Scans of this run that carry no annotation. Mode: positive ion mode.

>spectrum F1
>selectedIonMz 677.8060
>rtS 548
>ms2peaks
'677.7985','70'|'675.5085','52'|'675.4547','11'|'674.9955','67'|'674.4937','100'|'674.1456','10'|
'632.9816','9'|'511.8374','11'|'506.9713','10'|'389.2619','13'|'313.2072','10'|'253.8474','9'|
'252.1644','9'|'108.0820','17'
//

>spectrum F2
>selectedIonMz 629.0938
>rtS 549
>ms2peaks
'629.0939','100'|'627.5232','15'|'627.2543','14'|'395.2381','10'|'331.1324','11'|'272.9371','11'|
'195.8064','15'|'191.8998','13'|'190.8998','14'|'179.1016','10'|'169.0458','13'|'166.1270','10'|
'129.9924','11'|'117.0902','12'
//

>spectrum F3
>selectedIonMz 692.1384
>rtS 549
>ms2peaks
'692.1300','100'|'689.9749','19'|'689.5084','22'|'689.4581','21'|'358.8136','21'|'333.2455','15'|
'278.1828','14'|'265.1675','12'|'190.9046','20'|'175.1383','32'|'173.1158','12'|'160.1398','13'|
'157.1193','17'|'133.0843','14'
//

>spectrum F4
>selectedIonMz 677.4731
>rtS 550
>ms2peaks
'675.4922','46'|'675.3335','9'|'674.9985','48'|'674.4967','100'|'674.0110','9'|'477.3079','8'|
'424.7982','8'|'417.3226','8'|'346.7812','7'|'233.1824','9'|'157.1234','10'|'137.1059','9'|
'117.0890','14'|'101.0543','8'
//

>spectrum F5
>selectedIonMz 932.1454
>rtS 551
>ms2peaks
'932.1497','100'|'930.6387','14'|'930.2772','4'|'929.6732','4'|'929.2501','4'|'877.1582','5'|
'621.4072','5'|'476.2424','4'|'434.7686','4'|'390.8012','6'|'305.1890','4'|'243.1461','6'|
'233.1667','5'|'108.0845','6'
//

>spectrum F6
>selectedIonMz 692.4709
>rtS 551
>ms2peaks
'692.4741','100'|'689.5110','15'|'647.4398','17'|'447.2928','33'|'424.2685','24'|'389.2565','19'|
'369.2047','16'|'365.1524','16'|'364.2417','15'|'297.1916','15'|'260.1439','18'|'190.8995','25'|
'175.1326','24'|'117.0880','43'
//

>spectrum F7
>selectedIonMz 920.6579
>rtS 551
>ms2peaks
'918.1129','84'|'917.6456','93'|'917.1374','53'|'916.6157','93'|'795.5597','51'|'737.5042','48'|
'679.4585','100'|'677.9716','46'|'561.3719','63'|'505.3333','55'|'453.9572','49'|'418.2990','49'|
'331.2081','49'|'273.6990','45'
//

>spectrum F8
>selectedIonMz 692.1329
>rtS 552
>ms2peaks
'692.1335','100'|'690.4729','14'|'690.1340','14'|'689.5644','18'|'689.5015','17'|'583.4258','13'|
'475.3066','13'|'465.3517','15'|'285.0098','14'|'283.2611','24'|'273.1950','14'|'212.1893','13'|
'190.9024','16'|'108.0812','17'
//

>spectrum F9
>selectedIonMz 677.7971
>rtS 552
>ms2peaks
'677.7881','88'|'675.9905','13'|'675.4940','47'|'675.1098','10'|'674.9934','100'|'674.4937','68'|
'647.8364','11'|'397.9319','11'|'396.3472','12'|'233.1738','11'|'215.1515','10'|'190.9106','11'|
'185.1102','9'|'166.1318','10'
//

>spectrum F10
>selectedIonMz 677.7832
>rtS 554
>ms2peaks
'676.1323','21'|'675.9913','13'|'675.4944','33'|'675.4410','21'|'674.9937','95'|'674.4968','100'|
'563.3720','12'|'525.3508','12'|'391.2668','12'|'233.1785','12'|'224.1651','18'|'133.0868','11'|
'117.0912','12'|'89.0547','14'
//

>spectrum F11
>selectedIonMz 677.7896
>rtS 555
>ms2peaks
'677.7896','51'|'675.9958','11'|'675.5015','50'|'674.9929','62'|'674.4921','100'|'673.9969','13'|
'663.4598','9'|'452.7407','8'|'299.8705','7'|'208.1473','8'|'204.1534','8'|'137.1068','7'|
'117.0858','10'|'108.0838','7'
//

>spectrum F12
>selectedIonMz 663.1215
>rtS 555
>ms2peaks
'663.1139','100'|'661.4891','16'|'660.4452','9'|'563.9138','9'|'359.2466','9'|'329.1892','8'|
'325.1661','12'|'185.1182','11'|'181.0791','10'|'137.1068','14'|'117.0859','16'|'99.0801','9'|
'87.0823','8'|'85.1011','12'
//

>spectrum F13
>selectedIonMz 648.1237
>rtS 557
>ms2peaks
'645.9794','35'|'645.9343','17'|'645.5316','18'|'645.4854','67'|'644.9839','100'|'644.4902','25'|
'233.1695','20'|'215.1474','27'|'196.1371','33'|'195.8015','26'|'175.1333','18'|'173.0780','19'|
'117.0902','34'|'108.0840','20'
//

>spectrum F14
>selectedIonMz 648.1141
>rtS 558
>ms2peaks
'648.1072','100'|'645.4803','40'|'644.9931','50'|'644.4838','74'|'224.1680','17'|'215.1432','15'|
'195.8049','21'|'191.1335','15'|'175.1295','33'|'166.1265','22'|'117.0870','29'|'108.0838','27'|
'99.0754','26'|'87.0416','19'
//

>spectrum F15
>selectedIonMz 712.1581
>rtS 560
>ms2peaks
'712.1500','100'|'709.4921','16'|'709.4584','12'|'708.4962','17'|'585.5555','12'|'377.1636','12'|
'374.9065','12'|'340.2290','13'|'292.7336','14'|'227.2390','20'|'216.1371','12'|'157.1222','12'|
'117.0884','18'|'108.0857','17'
//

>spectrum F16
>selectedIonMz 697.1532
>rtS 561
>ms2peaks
'695.5207','100'|'695.4608','13'|'694.4734','10'|'693.5939','15'|'656.4357','10'|'541.8823','10'|
'389.2630','11'|'209.0816','10'|'190.9041','14'|'177.0177','9'|'167.0413','9'|'166.1314','10'|
'101.0625','10'|'88.0469','9'
//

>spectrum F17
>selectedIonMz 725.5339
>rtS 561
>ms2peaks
'725.5263','100'|'723.4830','20'|'723.0449','19'|'715.0405','17'|'685.4377','16'|'663.4690','19'|
'542.8547','16'|'505.3325','25'|'255.1794','16'|'235.1536','29'|'218.1150','17'|'191.8680','20'|
'166.1286','18'|'101.0963','17'
//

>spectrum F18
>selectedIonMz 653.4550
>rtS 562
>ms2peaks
'653.4551','100'|'651.4634','12'|'650.4919','11'|'649.9219','11'|'649.4672','11'|'460.2946','13'|
'447.2997','11'|'301.7708','10'|'286.8576','11'|'261.1246','12'|'193.0749','9'|'175.1337','24'|
'166.0933','11'|'99.0810','19'
//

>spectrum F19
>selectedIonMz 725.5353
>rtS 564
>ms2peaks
'723.9841','49'|'723.5867','49'|'722.9948','51'|'685.4432','100'|'667.7791','59'|'471.3133','62'|
'283.2855','45'|'283.2616','55'|'283.2344','52'|'283.1576','58'|'149.1188','46'|'137.1048','46'|
'123.0505','45'|'117.0886','55'
//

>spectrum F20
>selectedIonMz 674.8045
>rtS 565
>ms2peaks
'671.5410','85'|'671.4791','62'|'635.1689','52'|'608.3733','56'|'546.3478','49'|'506.3376','49'|
'460.2967','64'|'339.8956','69'|'295.1990','49'|'283.2687','66'|'190.1345','54'|'117.0897','100'|
'99.1222','57'|'89.0571','56'
//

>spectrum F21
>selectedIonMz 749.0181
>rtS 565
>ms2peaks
'749.0185','100'|'747.0444','30'|'746.5590','35'|'746.2239','9'|'745.8347','28'|'745.5052','28'|
'664.4479','9'|'581.2895','9'|'327.2218','10'|'284.2619','10'|'283.2629','11'|'237.1114','11'|
'115.0753','18'|'108.0866','11'
//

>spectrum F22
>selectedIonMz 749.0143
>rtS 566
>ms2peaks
'749.0140','100'|'747.0536','48'|'746.7657','11'|'746.5530','80'|'746.3184','12'|'746.2836','13'|
'746.1709','17'|'746.0349','13'|'745.8398','26'|'745.5019','26'|'696.8115','10'|'669.9713','10'|
'625.3917','10'|'283.2647','30'
//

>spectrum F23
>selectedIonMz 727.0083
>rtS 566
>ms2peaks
'727.0014','100'|'725.0370','64'|'724.5344','62'|'724.0311','22'|'723.5623','21'|'686.4382','22'|
'679.4803','16'|'401.0251','15'|'389.2554','19'|'233.1759','18'|'175.1331','20'|'130.1025','16'|
'117.0911','27'|'115.0763','19'
//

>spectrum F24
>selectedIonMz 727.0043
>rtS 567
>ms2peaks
'727.0062','100'|'725.0469','67'|'724.5418','55'|'724.0356','28'|'714.9457','10'|'685.4376','13'|
'675.1396','12'|'653.9683','9'|'389.0323','12'|'351.3044','10'|'283.2650','14'|'179.1220','10'|
'177.1105','14'|'81.0678','9'
//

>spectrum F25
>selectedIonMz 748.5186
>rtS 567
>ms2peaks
'748.5118','100'|'746.8435','11'|'746.5471','54'|'746.1761','33'|'746.0403','17'|'745.8337','34'|
'745.5150','26'|'696.8136','11'|'485.3078','10'|'339.1520','12'|'283.2649','16'|'233.1774','10'|
'175.1327','10'|'79.0616','9'
//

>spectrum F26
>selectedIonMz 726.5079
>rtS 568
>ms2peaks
'726.5069','100'|'724.5346','75'|'724.0774','9'|'724.0251','23'|'723.5791','9'|'723.4858','10'|
'511.5297','9'|'415.2242','9'|'321.2001','9'|'315.8767','10'|'283.2614','22'|'233.8245','9'|
'233.1736','9'|'183.2093','11'
//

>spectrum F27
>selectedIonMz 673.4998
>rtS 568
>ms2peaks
'673.5062','100'|'603.9169','14'|'439.2860','18'|'355.3420','14'|'344.2198','12'|'342.2120','15'|
'337.1870','15'|'282.1899','18'|'267.1202','14'|'183.0787','13'|'173.0195','12'|'136.0687','14'|
'117.0899','24'|'89.0560','12'
//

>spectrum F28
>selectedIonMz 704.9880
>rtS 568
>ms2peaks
'704.9973','100'|'702.9929','34'|'702.4918','49'|'686.5458','19'|'607.9312','19'|'366.7747','20'|
'317.8941','19'|'283.2621','25'|'247.8177','22'|'233.1777','26'|'215.1496','36'|'117.9613','20'|
'117.0864','23'|'113.1249','25'
//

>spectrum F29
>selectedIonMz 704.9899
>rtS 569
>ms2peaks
'704.9897','100'|'703.0112','10'|'702.5007','21'|'446.2793','9'|'295.2000','9'|'291.2200','16'|
'284.2686','14'|'259.1154','9'|'247.8298','10'|'190.9037','9'|'175.1289','11'|'169.1957','9'|
'157.1195','10'|'117.0883','18'
//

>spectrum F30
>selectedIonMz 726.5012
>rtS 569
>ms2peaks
'726.4998','100'|'724.6223','9'|'724.5370','55'|'687.4331','10'|'673.1232','10'|'668.5970','11'|
'445.2889','10'|'372.1408','9'|'309.2156','9'|'283.2588','16'|'236.1405','9'|'175.1224','10'|
'137.1048','11'|'79.0628','9'
//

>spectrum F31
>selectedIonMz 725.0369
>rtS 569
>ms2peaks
'725.0331','100'|'722.4705','33'|'685.4371','52'|'680.4108','32'|'671.1069','33'|'523.3313','27'|
'516.4844','28'|'401.2888','35'|'366.2188','28'|'283.2704','44'|'190.9001','33'|'133.0839','32'|
'87.0428','42'|'83.0822','33'
//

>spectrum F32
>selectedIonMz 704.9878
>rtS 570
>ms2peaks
'704.9912','100'|'703.4338','13'|'703.2432','9'|'703.2114','11'|'703.0173','34'|'702.5253','23'|
'702.1498','13'|'399.3803','9'|'299.1873','8'|'291.2151','10'|'203.0505','8'|'175.1325','9'|
'113.1287','9'|'108.0828','8'
//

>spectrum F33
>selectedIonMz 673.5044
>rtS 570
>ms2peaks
'673.5001','100'|'642.9280','14'|'634.4323','12'|'621.4277','10'|'447.2922','10'|'306.1764','11'|
'279.1855','11'|'262.2082','10'|'248.1633','10'|'243.1567','24'|'233.1642','12'|'186.1482','9'|
'117.0906','12'|'115.0717','9'
//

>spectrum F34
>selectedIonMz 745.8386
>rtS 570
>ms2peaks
'745.8362','100'|'744.1866','21'|'743.5347','16'|'722.6902','11'|'707.3708','8'|'626.4425','9'|
'416.9417','8'|'409.7417','8'|'406.2793','10'|'375.2800','8'|'299.7428','8'|'273.1841','8'|
'137.1015','9'|'108.0820','14'
//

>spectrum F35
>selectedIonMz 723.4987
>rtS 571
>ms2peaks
'721.8137','46'|'721.5079','67'|'686.4498','42'|'667.4558','100'|'663.4481','44'|'440.2936','47'|
'429.2678','54'|'366.9435','45'|'302.2216','49'|'293.1934','45'|'233.1790','42'|'175.1411','41'|
'157.1014','44'|'81.0303','83'
//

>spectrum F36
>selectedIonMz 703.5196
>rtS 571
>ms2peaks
'701.8159','100'|'700.4745','76'|'396.3496','41'|'323.2336','47'|'322.8729','47'|'292.2113','41'|
'283.2633','95'|'249.1718','42'|'243.1195','39'|'227.2178','47'|'188.1502','42'|'175.1347','49'|
'117.0908','89'|'108.0814','40'
//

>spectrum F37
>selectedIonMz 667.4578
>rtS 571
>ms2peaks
'667.4524','100'|'665.4561','15'|'664.4611','10'|'621.4105','10'|'540.3298','9'|'491.3126','11'|
'351.2234','12'|'344.8965','15'|'306.2119','9'|'197.1091','9'|'166.1306','9'|'103.0774','10'|
'102.0949','9'|'99.0796','15'
//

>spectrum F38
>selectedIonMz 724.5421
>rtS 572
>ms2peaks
'724.5406','100'|'685.4344','16'|'668.1427','13'|'667.4617','23'|'663.4727','15'|'559.2325','13'|
'380.2488','13'|'366.2298','13'|'339.8973','15'|'302.2040','13'|'273.1911','17'|'243.1557','13'|
'186.1218','14'|'175.1361','19'
//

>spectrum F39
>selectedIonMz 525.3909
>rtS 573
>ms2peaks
'525.3896','100'|'523.5958','9'|'523.3705','11'|'522.5944','8'|'522.5637','7'|'269.3032','7'|
'265.2521','7'|'221.1060','7'|'205.0806','7'|'190.9018','42'|'188.9086','14'|'154.9841','9'|
'125.9843','7'|'124.0838','7'
//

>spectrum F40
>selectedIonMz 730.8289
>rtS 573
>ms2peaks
'730.8289','100'|'728.0016','15'|'727.5103','47'|'682.4521','13'|'677.4410','12'|'550.4203','14'|
'399.3858','11'|'355.3105','12'|'261.2324','11'|'228.1448','13'|'162.9935','15'|'117.0907','13'|
'108.0844','11'|'99.0787','18'
//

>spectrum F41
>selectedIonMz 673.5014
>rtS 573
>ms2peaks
'673.5036','100'|'670.9378','8'|'514.3113','8'|'499.6549','8'|'413.4149','8'|'306.2082','7'|
'294.1114','7'|'284.2945','9'|'283.2584','14'|'208.1348','12'|'137.1154','10'|'117.0680','7'|
'101.0954','7'|'101.0808','9'
//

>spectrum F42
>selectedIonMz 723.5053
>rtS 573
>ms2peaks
'721.4817','78'|'699.4702','47'|'681.9337','38'|'679.4337','36'|'670.4886','38'|'667.7882','49'|
'638.4474','40'|'503.3118','39'|'390.1951','36'|'386.3046','37'|'285.2969','37'|'281.8531','36'|
'253.7452','52'|'117.0879','100'
//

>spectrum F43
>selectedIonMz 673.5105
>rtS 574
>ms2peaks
'673.5027','100'|'671.5235','11'|'447.2934','5'|'439.2631','5'|'438.2946','9'|'386.2513','5'|
'375.2412','5'|'335.1982','5'|'320.8626','4'|'301.1944','6'|'283.2681','8'|'275.1976','4'|
'247.8355','4'|'117.0883','6'
//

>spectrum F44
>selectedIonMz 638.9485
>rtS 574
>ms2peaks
'638.9452','100'|'636.9804','15'|'635.6280','14'|'635.4594','17'|'593.3265','14'|'489.3152','14'|
'488.3120','14'|'468.1726','15'|'401.8684','14'|'248.1677','19'|'186.1237','18'|'181.0817','22'|
'173.0829','25'|'157.1038','18'
//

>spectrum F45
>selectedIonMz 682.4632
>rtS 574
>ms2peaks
'682.4721','100'|'680.4944','8'|'680.4432','10'|'680.3149','8'|'680.1757','7'|'679.9969','22'|
'679.4370','8'|'679.3481','6'|'555.3919','6'|'399.2038','6'|'255.1646','6'|'198.1177','5'|
'99.1137','5'|'87.0425','7'
//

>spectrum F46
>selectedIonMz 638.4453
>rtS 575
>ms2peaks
'638.4479','100'|'636.5332','5'|'636.4633','5'|'636.4113','5'|'635.9672','7'|'635.4286','10'|
'634.9161','6'|'508.3329','5'|'424.7474','5'|'344.2107','7'|'284.2691','5'|'283.2688','11'|
'283.2299','5'|'129.0536','4'
//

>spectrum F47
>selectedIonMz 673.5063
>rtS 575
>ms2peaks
'673.5065','100'|'671.7727','8'|'671.4435','7'|'671.1832','6'|'671.0123','5'|'583.3870','5'|
'447.3005','9'|'345.2641','6'|'305.2650','5'|'302.2137','5'|'284.2708','5'|'256.2981','5'|
'229.1523','6'|'186.1239','13'
//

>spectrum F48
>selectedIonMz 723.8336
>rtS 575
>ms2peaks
'721.5242','59'|'709.1824','45'|'679.4677','55'|'679.2467','56'|'667.7789','78'|'638.9575','97'|
'277.2284','55'|'244.1640','49'|'175.1297','100'|'159.1399','84'|'155.1787','45'|'127.1462','71'|
'117.0940','78'|'115.0758','74'
//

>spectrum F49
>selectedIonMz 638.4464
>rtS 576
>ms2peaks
'638.4483','100'|'636.4573','13'|'635.4397','4'|'635.4029','8'|'617.3149','4'|'580.0758','3'|
'569.3800','7'|'368.1146','3'|'284.2551','4'|'283.2669','9'|'271.1424','3'|'267.3131','3'|
'223.1213','4'|'213.2296','4'
//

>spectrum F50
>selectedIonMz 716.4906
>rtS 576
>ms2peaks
'716.4885','100'|'714.5047','12'|'714.1635','19'|'713.5365','13'|'685.5317','11'|'667.7704','15'|
'477.3037','11'|'457.2273','11'|'430.2793','14'|'399.3835','12'|'328.2617','16'|'324.0002','16'|
'175.1306','14'|'137.1035','12'
//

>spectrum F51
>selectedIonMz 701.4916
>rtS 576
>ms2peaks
'651.4313','46'|'437.2916','46'|'412.8607','42'|'399.9080','49'|'300.3371','43'|'254.1801','41'|
'233.1777','46'|'231.1546','47'|'217.0991','42'|'215.1505','47'|'171.1150','41'|'157.1228','100'|
'117.1053','55'|'87.0801','43'
//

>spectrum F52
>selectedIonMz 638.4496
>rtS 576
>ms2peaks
'638.4457','100'|'636.4658','11'|'635.9598','11'|'635.4233','5'|'635.3410','6'|'570.3190','4'|
'525.0610','4'|'430.2828','5'|'419.2250','5'|'351.1577','5'|'347.2535','5'|'301.7198','4'|
'269.1358','5'|'117.0894','12'
//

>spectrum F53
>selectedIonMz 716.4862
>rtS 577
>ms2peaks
'716.4812','100'|'714.4948','11'|'713.7131','11'|'713.4885','12'|'659.7299','11'|'379.7297','10'|
'283.2669','14'|'277.2291','12'|'263.2622','10'|'244.1719','10'|'233.1633','10'|'205.0475','10'|
'175.1344','13'|'87.0434','10'
//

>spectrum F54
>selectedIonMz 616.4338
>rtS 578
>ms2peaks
'616.4342','100'|'558.0109','35'|'539.9993','30'|'477.9902','32'|'475.9916','46'|'455.9838','33'|
'413.9766','30'|'393.9674','58'|'373.9606','26'|'331.9543','49'|'269.9413','34'|'248.9192','35'|
'245.9370','40'|'227.9275','44'
//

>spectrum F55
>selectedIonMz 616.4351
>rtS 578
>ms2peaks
'616.4341','100'|'540.0041','35'|'477.9898','13'|'475.9943','25'|'457.9817','13'|'455.9870','13'|
'413.9763','14'|'393.9696','18'|'351.9516','14'|'331.9519','24'|'289.9419','19'|'269.9348','21'|
'245.9362','13'|'229.9214','14'
//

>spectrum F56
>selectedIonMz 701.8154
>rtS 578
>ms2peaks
'701.8129','100'|'700.0891','18'|'699.5795','17'|'698.0671','22'|'686.1241','17'|'674.0145','18'|
'657.0120','16'|'567.7084','22'|'561.3281','19'|'447.3105','18'|'331.2345','24'|'233.1761','28'|
'165.1253','18'|'89.0587','17'
//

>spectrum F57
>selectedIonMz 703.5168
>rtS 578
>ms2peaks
'703.5172','100'|'701.8115','67'|'701.4742','24'|'654.0350','8'|'617.0760','9'|'447.2773','11'|
'380.2613','13'|'302.7129','8'|'299.2870','12'|'236.1615','8'|'204.1510','8'|'176.1341','8'|
'157.1260','9'|'117.0889','12'
//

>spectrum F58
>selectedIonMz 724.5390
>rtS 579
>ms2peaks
'724.5356','100'|'721.5254','11'|'679.4845','8'|'667.8411','8'|'667.4467','14'|'638.9662','11'|
'632.0455','10'|'619.4350','9'|'554.3733','12'|'533.8477','8'|'389.1840','7'|'305.8641','8'|
'172.1146','9'|'81.0294','7'
//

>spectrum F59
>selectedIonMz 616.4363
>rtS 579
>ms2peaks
'616.4351','100'|'558.0148','31'|'540.0016','41'|'415.9771','18'|'413.9741','17'|'393.9720','28'|
'351.9646','20'|'349.9601','18'|'331.9529','24'|'289.9461','25'|'287.9478','29'|'269.9349','23'|
'246.9203','20'|'245.9375','33'
//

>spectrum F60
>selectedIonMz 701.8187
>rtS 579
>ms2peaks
'701.8108','100'|'699.5468','14'|'698.5139','29'|'673.9843','16'|'616.0812','14'|'576.3780','15'|
'447.2973','30'|'438.2828','25'|'325.2109','25'|'284.7164','14'|'223.8241','16'|'118.0943','15'|
'117.0894','15'|'108.0856','27'
//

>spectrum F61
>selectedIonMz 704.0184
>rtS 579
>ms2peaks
'704.0184','100'|'702.4664','6'|'702.1471','41'|'701.8156','40'|'701.5472','7'|'701.4730','63'|
'686.8060','6'|'528.3477','6'|'518.8659','6'|'339.8932','6'|'228.8214','7'|'215.1667','6'|
'117.0892','7'|'101.0952','6'
//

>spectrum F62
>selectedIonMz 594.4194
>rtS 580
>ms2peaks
'594.4222','100'|'592.3962','9'|'592.2965','9'|'591.4802','6'|'591.4067','21'|'555.0011','7'|
'455.0303','7'|'394.7648','6'|'371.2778','6'|'341.3171','8'|'308.1517','6'|'283.2710','8'|
'158.9806','6'|'122.0269','8'
//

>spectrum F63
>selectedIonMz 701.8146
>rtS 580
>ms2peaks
'701.8123','100'|'673.5114','9'|'660.1849','9'|'601.3901','11'|'489.8259','8'|'438.2914','10'|
'337.2722','9'|'324.2379','8'|'305.1656','9'|'302.2063','15'|'195.8087','9'|'179.1126','9'|
'175.1314','17'|'89.0571','8'
//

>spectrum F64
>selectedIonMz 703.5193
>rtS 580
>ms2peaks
'703.5170','73'|'701.8110','100'|'701.4762','62'|'701.4153','11'|'701.1500','10'|'701.0355','12'|
'698.2604','5'|'695.1465','6'|'608.4318','5'|'568.4460','5'|'290.2354','5'|'186.1242','8'|
'166.1293','8'|'108.0935','5'
//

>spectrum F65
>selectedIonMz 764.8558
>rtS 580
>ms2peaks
'764.8484','100'|'762.5470','58'|'761.8037','33'|'699.9855','44'|'616.3649','39'|'603.3998','33'|
'565.3779','34'|'468.3254','40'|'354.0628','38'|'342.1992','35'|'307.6859','34'|'255.2399','33'|
'195.1481','41'|'97.0511','33'
//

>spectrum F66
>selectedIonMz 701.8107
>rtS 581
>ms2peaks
'701.8115','100'|'675.9677','7'|'621.4332','7'|'582.4662','9'|'306.7500','8'|'247.8322','6'|
'241.2550','8'|'235.1627','7'|'217.1432','7'|'175.1309','9'|'157.1270','8'|'123.0410','12'|
'117.0878','8'|'115.0731','10'
//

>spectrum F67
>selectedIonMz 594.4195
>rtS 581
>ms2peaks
'594.4256','100'|'592.4437','19'|'591.3932','11'|'500.0125','8'|'346.9583','8'|'340.1893','7'|
'310.3072','9'|'291.0175','10'|'250.2124','7'|'223.0201','7'|'215.1787','7'|'197.0971','9'|
'181.0782','7'|'154.0573','7'
//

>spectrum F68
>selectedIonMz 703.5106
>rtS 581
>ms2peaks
'703.5113','100'|'701.8113','68'|'701.7189','7'|'701.5646','11'|'701.4742','47'|'700.5306','10'|
'679.4407','7'|'505.3234','6'|'447.2897','10'|'295.2132','5'|'195.8014','7'|'145.0119','6'|
'137.0389','5'|'117.0908','6'
//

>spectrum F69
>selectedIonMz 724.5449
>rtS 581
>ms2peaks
'724.5386','100'|'722.0718','14'|'721.5059','8'|'721.4538','7'|'720.4910','8'|'686.3950','7'|
'503.3970','7'|'490.3304','8'|'453.7845','9'|'327.7710','8'|'316.8749','6'|'306.2091','6'|
'251.1576','7'|'80.9508','8'
//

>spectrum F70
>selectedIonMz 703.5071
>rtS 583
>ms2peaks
'703.5170','100'|'701.8769','8'|'701.8147','96'|'701.4755','87'|'701.3273','8'|'701.1612','10'|
'700.8893','5'|'700.3735','5'|'686.7856','8'|'673.5078','5'|'249.1622','5'|'197.0758','5'|
'190.8852','5'|'108.0857','5'
//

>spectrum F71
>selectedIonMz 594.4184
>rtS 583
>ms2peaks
'594.4199','100'|'592.3911','23'|'580.3235','12'|'441.3365','12'|'415.1944','14'|'310.3212','15'|
'249.2256','12'|'235.1521','12'|'203.0666','18'|'193.0870','13'|'187.9035','11'|'177.0853','15'|
'177.0516','12'|'172.1084','15'
//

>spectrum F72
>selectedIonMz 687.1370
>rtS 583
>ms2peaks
'687.1414','100'|'685.5193','11'|'685.4333','22'|'663.3453','10'|'587.3585','8'|'571.4861','7'|
'429.2860','10'|'273.1831','17'|'254.1738','8'|'244.1698','15'|'195.1531','7'|'175.1357','13'|
'117.0891','12'|'83.0892','9'
//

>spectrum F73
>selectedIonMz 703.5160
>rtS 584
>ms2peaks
'703.5123','97'|'701.8145','100'|'701.4741','84'|'701.0587','9'|'700.6797','6'|'433.2755','6'|
'329.8741','5'|'291.2189','6'|'245.1258','5'|'215.1543','7'|'157.1019','11'|'138.0286','6'|
'115.0735','11'|'108.0871','7'
//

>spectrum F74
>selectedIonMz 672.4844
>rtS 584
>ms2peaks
'621.4253','100'|'389.2364','76'|'364.2999','100'|'349.2671','73'|'334.2893','80'|'235.1718','71'|
'233.1753','68'|'215.1469','76'|'188.0446','80'|'166.1346','76'|'108.0844','78'|'102.0974','68'|
'85.1018','68'|'83.0783','88'
//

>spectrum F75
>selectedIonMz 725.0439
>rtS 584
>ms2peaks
'725.0415','100'|'723.5036','12'|'722.9807','6'|'721.6548','7'|'699.5029','6'|'686.8359','6'|
'685.4396','13'|'676.4949','6'|'401.1861','6'|'359.3611','7'|'176.7913','6'|'135.0964','6'|
'117.0881','6'|'101.0944','6'
//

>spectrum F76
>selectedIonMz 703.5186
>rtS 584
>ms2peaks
'703.5128','100'|'701.9465','5'|'701.8107','100'|'701.4776','65'|'667.4625','6'|'663.6675','4'|
'655.4552','4'|'306.2510','4'|'292.2250','4'|'195.8004','5'|'195.1494','4'|'192.9431','4'|
'117.0891','5'|'81.0270','4'
//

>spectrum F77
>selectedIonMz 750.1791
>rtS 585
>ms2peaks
'750.1692','100'|'748.5225','19'|'748.0295','17'|'747.5525','19'|'747.4929','23'|'747.0532','25'|
'746.9443','23'|'746.5476','49'|'613.5946','18'|'550.0385','22'|'434.2192','17'|'249.9043','18'|
'215.1545','29'|'163.1070','22'
//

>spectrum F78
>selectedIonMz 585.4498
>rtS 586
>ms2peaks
'585.4454','100'|'582.9079','6'|'558.0424','8'|'454.2559','7'|'443.3395','7'|'345.1517','7'|
'256.9092','9'|'253.1384','11'|'248.8610','16'|'173.0910','6'|'155.0434','10'|'148.1135','6'|
'123.0517','8'|'80.9439','21'
//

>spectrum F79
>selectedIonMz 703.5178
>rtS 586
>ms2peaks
'703.5164','100'|'701.8109','63'|'701.4751','67'|'701.0361','7'|'700.6878','5'|'613.4134','5'|
'460.8174','6'|'433.2620','6'|'281.8484','5'|'233.1704','6'|'217.1691','5'|'137.0997','5'|
'137.0465','5'|'117.0865','7'
//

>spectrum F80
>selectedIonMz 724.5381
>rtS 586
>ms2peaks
'724.5382','100'|'722.5483','6'|'721.9935','8'|'721.4783','9'|'721.1682','8'|'708.1372','6'|
'702.1409','5'|'701.4929','10'|'685.4294','8'|'593.9352','6'|'343.1611','6'|'327.2727','5'|
'244.1497','5'|'164.0819','5'
//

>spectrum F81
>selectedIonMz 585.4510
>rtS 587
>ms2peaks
'585.4481','100'|'583.3639','4'|'578.9243','5'|'538.0174','4'|'533.3531','5'|'528.1506','4'|
'354.3422','4'|'295.1594','3'|'288.0494','4'|'194.0972','4'|'188.9034','5'|'186.0072','4'|
'121.0352','3'|'80.9437','4'
//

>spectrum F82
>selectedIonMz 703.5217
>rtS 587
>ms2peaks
'703.5143','100'|'701.8156','58'|'701.4786','61'|'700.5012','5'|'685.9376','5'|'674.0894','6'|
'570.3760','6'|'516.3718','6'|'447.3102','5'|'311.2888','9'|'203.0536','14'|'165.0445','5'|
'137.1069','6'|'99.0767','9'
//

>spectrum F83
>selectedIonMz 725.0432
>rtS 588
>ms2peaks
'725.0425','100'|'723.3406','7'|'722.5637','8'|'722.5202','6'|'722.0359','6'|'721.8310','12'|
'721.4914','16'|'687.0575','4'|'685.6924','4'|'467.8090','6'|'313.1931','4'|'233.1730','5'|
'173.1155','4'|'117.0890','5'
//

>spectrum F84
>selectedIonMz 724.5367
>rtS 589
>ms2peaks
'724.5414','100'|'722.5701','7'|'721.8223','14'|'721.4886','14'|'721.1571','23'|'720.8140','6'|
'702.4875','7'|'685.4287','9'|'646.5740','4'|'381.2030','4'|'375.2577','5'|'336.9508','4'|
'307.9459','5'|'137.1123','6'
//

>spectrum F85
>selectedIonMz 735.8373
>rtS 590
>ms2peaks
'733.5030','100'|'733.0295','67'|'732.5509','76'|'707.4731','47'|'665.6562','52'|'505.3347','48'|
'317.7174','47'|'266.1837','47'|'264.1849','56'|'247.8244','59'|'237.1544','53'|'137.1341','45'|
'113.0589','50'|'80.0667','47'
//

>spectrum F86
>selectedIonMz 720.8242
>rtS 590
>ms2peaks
'720.8287','100'|'719.3226','15'|'718.9604','16'|'718.0266','15'|'717.5265','16'|'679.2394','15'|
'439.1981','16'|'435.1806','15'|'381.1683','18'|'293.1404','15'|'259.8362','18'|'169.2000','16'|
'108.0854','17'|'89.0571','15'
//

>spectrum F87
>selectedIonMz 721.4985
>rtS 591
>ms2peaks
'719.5004','41'|'719.4005','33'|'719.0274','37'|'718.5018','100'|'685.4539','60'|'639.3364','37'|
'583.8979','34'|'457.4303','36'|'398.2842','41'|'339.8889','40'|'328.9788','44'|'241.2488','41'|
'206.1365','37'|'137.1048','59'
//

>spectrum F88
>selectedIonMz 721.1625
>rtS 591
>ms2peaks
'721.1552','100'|'719.5778','24'|'719.5295','21'|'718.0224','30'|'663.4470','19'|'621.4352','21'|
'389.2779','18'|'343.1272','19'|'311.1508','18'|'301.1924','21'|'209.0813','22'|'185.1133','19'|
'175.1287','19'|'117.0944','22'
//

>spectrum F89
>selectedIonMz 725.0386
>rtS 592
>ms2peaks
'725.0414','100'|'721.8251','28'|'721.4975','38'|'721.1543','31'|'691.4600','7'|'686.4308','10'|
'638.1693','6'|'583.9065','6'|'395.9239','7'|'363.2869','9'|'306.7256','7'|'247.8266','10'|
'195.2123','6'|'117.0892','7'
//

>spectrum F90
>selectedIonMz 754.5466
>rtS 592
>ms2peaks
'754.5497','100'|'751.5204','26'|'751.1846','11'|'750.8442','79'|'750.5079','17'|'741.7359','10'|
'701.4744','13'|'416.7660','22'|'305.8704','13'|'175.1308','16'|'157.1049','11'|'108.0846','11'|
'99.1145','12'|'89.0596','11'
//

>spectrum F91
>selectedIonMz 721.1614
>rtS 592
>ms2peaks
'721.1600','100'|'719.4858','13'|'718.5147','20'|'718.0116','10'|'698.3385','10'|'691.4540','11'|
'662.8100','13'|'305.1807','12'|'301.1946','11'|'233.1758','11'|'231.1733','10'|'216.1606','19'|
'215.8248','11'|'101.0940','10'
//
